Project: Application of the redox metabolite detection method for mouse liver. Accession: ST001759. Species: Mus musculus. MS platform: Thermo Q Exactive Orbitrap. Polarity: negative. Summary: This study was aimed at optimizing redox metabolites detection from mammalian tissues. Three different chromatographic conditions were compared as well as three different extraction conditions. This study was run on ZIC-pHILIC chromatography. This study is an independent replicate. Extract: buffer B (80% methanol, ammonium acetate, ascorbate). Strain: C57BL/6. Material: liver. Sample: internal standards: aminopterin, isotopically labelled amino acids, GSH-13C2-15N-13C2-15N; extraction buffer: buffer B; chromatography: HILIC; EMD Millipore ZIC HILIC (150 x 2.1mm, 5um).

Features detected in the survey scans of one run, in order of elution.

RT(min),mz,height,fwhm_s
6.30,202.109,2.2e4,15
6.30,211.134,2.2e4,14
6.30,167.108,2.0e4,6
6.32,96.977,1.2e5,9
6.32,114.936,6.6e4,26
6.32,119.035,4.9e4,23
6.32,288.992,3.3e4,14
6.32,114.020,2.7e4,29
6.32,272.002,2.3e4,5
6.32,227.129,1.9e4,9
6.32,97.030,1.9e4,23
6.35,132.868,8.7e4,41
6.35,254.015,7.5e4,47
6.35,162.960,7.5e4,12
6.35,125.900,4.0e4,11
6.35,166.023,3.0e4,170
6.35,820.574,2.7e4,14
6.35,199.134,2.5e4,95
6.35,268.236,1.9e4,9
6.37,212.075,2.4e4,11
6.37,125.024,2.2e4,35
6.37,192.103,2.2e4,12
6.37,213.150,1.9e4,8
6.40,221.182,2.5e4,6
6.40,113.097,2.3e4,18
6.40,93.018,2.2e4,39
6.40,160.062,2.0e4,15
6.42,162.960,7.7e4,5
6.42,127.040,3.3e4,95
6.42,141.056,2.2e4,12
6.42,225.150,2.0e4,18
6.45,417.572,8.2e4,21
6.45,109.041,4.0e4,44
6.45,836.157,3.6e4,21
6.45,228.999,3.2e4,17
6.45,138.942,2.8e4,12
6.45,157.051,2.4e4,57
6.45,174.955,2.3e4,12
6.45,123.009,1.8e4,14
6.48,189.088,3.3e4,24
6.48,321.211,2.4e4,12
6.48,303.233,2.2e4,5
6.48,80.012,2.1e4,24
6.50,96.977,1.1e5,12
6.50,254.698,1.1e5,18
6.50,136.040,7.5e4,24
6.50,216.099,4.6e4,17
6.50,185.022,2.7e4,15
6.50,170.997,2.4e4,29
6.50,397.227,2.1e4,3
6.53,154.051,3.6e4,18
6.53,96.009,2.7e4,41
6.53,344.036,2.6e4,15
6.53,211.134,2.1e4,8
6.55,418.073,2.5e4,14
6.55,112.040,3.2e4,54
6.55,134.973,2.6e4,77
6.58,213.143,2.2e4,47
6.60,242.078,2.5e4,13
6.60,100.040,2.4e4,36
6.60,265.164,2.0e4,12
6.60,223.077,1.9e4,8
6.63,394.965,4.5e4,3
6.63,114.936,4.4e4,24
6.63,125.061,2.6e4,107
6.63,164.065,2.5e4,17
6.63,187.061,2.1e4,32
6.63,236.174,2.0e4,5
6.65,244.985,2.8e4,12
6.65,192.103,1.9e4,26
6.68,96.977,1.0e5,6
6.68,197.958,2.4e4,39
6.68,132.030,2.0e4,12
6.70,312.914,3.9e4,48
6.70,364.982,3.3e4,18
6.70,123.056,2.6e4,74
6.70,136.974,2.4e4,47
6.70,170.082,2.2e4,12
6.70,191.108,2.1e4,11
6.73,243.062,1.0e5,18
6.73,259.130,8.6e4,18
6.73,153.030,4.1e4,23
6.73,105.056,2.7e4,21
6.73,151.020,2.6e4,14
6.73,201.077,2.3e4,27
6.73,165.997,2.2e4,15
6.73,149.061,2.1e4,12
6.73,162.093,2.1e4,45
6.73,75.045,2.1e4,32
6.75,108.020,4.1e4,20
6.75,220.936,3.8e4,6
6.75,360.888,3.2e4,45
6.75,111.045,3.0e4,146
6.75,223.134,2.4e4,14
6.75,257.925,2.2e4,6
6.75,126.092,1.9e4,12
6.78,206.950,1.2e5,86
6.78,213.001,9.1e4,20
6.78,149.046,6.7e4,21
6.78,325.042,4.7e4,12
6.78,236.004,3.7e4,26
6.78,350.871,2.9e4,21
6.78,151.031,2.6e4,14
6.78,163.077,2.1e4,21
6.80,96.977,1.1e5,6
6.80,152.023,6.8e4,20
6.80,194.940,3.4e4,86
6.80,252.993,3.4e4,10
6.83,125.900,3.0e4,14
6.83,123.009,2.0e4,57
6.83,206.047,1.9e4,23
6.85,214.022,2.8e4,23
6.85,197.155,2.5e4,21
6.85,302.088,2.4e4,5
6.85,163.040,2.1e4,39
6.85,140.035,1.9e4,27
6.85,366.980,1.8e4,17
6.88,294.904,6.2e4,78
6.88,187.098,6.1e4,35
6.88,184.968,4.9e4,87
6.88,248.925,3.1e4,15
6.88,417.182,2.8e4,12
6.88,146.082,2.4e4,21
6.88,112.999,2.2e4,17
6.88,156.030,2.0e4,18
6.90,258.921,6.4e4,84
6.90,394.966,8.4e4,5
6.90,204.913,8.0e4,84
6.90,298.914,5.6e4,56
6.90,152.996,4.6e4,15
6.90,164.955,2.4e4,12
6.90,250.922,2.2e4,9
6.93,334.896,5.0e4,66
6.93,257.239,2.5e4,29
6.93,268.924,2.2e4,39
6.93,105.056,2.1e4,20
6.93,167.108,1.8e4,9
6.95,162.961,1.2e5,44
6.95,173.057,1.1e5,18
6.95,125.097,2.3e4,35
6.95,139.077,2.2e4,24
6.95,140.966,1.9e4,27
6.98,366.080,1.2e5,17
6.98,140.978,1.1e5,93
6.98,96.977,1.1e5,20
6.98,182.536,3.9e4,15
6.98,174.955,2.7e4,62
6.98,114.020,2.1e4,9
7.00,183.103,3.6e4,249
7.00,94.977,2.0e4,6
7.00,132.067,1.9e4,11
7.03,198.954,7.1e4,310
7.03,320.896,5.3e4,38
7.03,159.066,4.1e4,32
7.03,302.161,4.0e4,17
7.03,282.911,1.9e4,27
7.03,416.843,1.9e4,11
7.05,173.958,4.0e4,65
7.05,400.869,3.4e4,29
7.05,260.929,2.8e4,15
7.05,141.056,2.4e4,29
7.05,159.030,1.9e4,14
7.08,177.041,1.2e5,20
7.08,262.908,4.3e4,57
7.08,114.936,3.1e4,12
7.08,170.997,2.8e4,63
7.08,128.072,2.7e4,23
7.08,269.212,2.5e4,5
7.08,100.040,2.3e4,8
7.08,252.073,2.2e4,5
7.08,285.073,2.2e4,15
7.08,96.009,2.1e4,48
7.10,122.086,8.6e4,17
7.10,283.256,1.9e4,4
7.13,195.906,5.8e4,6
7.13,272.883,5.5e4,3
7.13,280.903,2.9e4,20
7.15,217.035,6.7e4,18
7.15,244.906,5.6e4,77
7.15,328.879,3.3e4,16
7.15,93.019,2.5e4,29
7.15,255.089,2.4e4,6
7.15,201.077,2.2e4,12
7.15,306.897,2.0e4,9
7.18,310.878,4.1e4,11
7.18,180.958,3.3e4,66
7.18,125.900,2.4e4,9
7.18,206.047,2.3e4,8
7.18,145.087,2.0e4,12
7.18,199.134,2.0e4,48
7.18,219.099,1.9e4,29
7.20,785.158,1.0e5,18
7.20,282.084,6.5e4,20
7.20,806.137,5.3e4,17
7.20,75.045,2.0e4,9
7.20,149.061,2.0e4,20
7.23,392.073,9.5e4,18
7.23,410.564,5.2e4,15
7.23,114.936,3.3e4,21
7.23,163.077,2.5e4,33
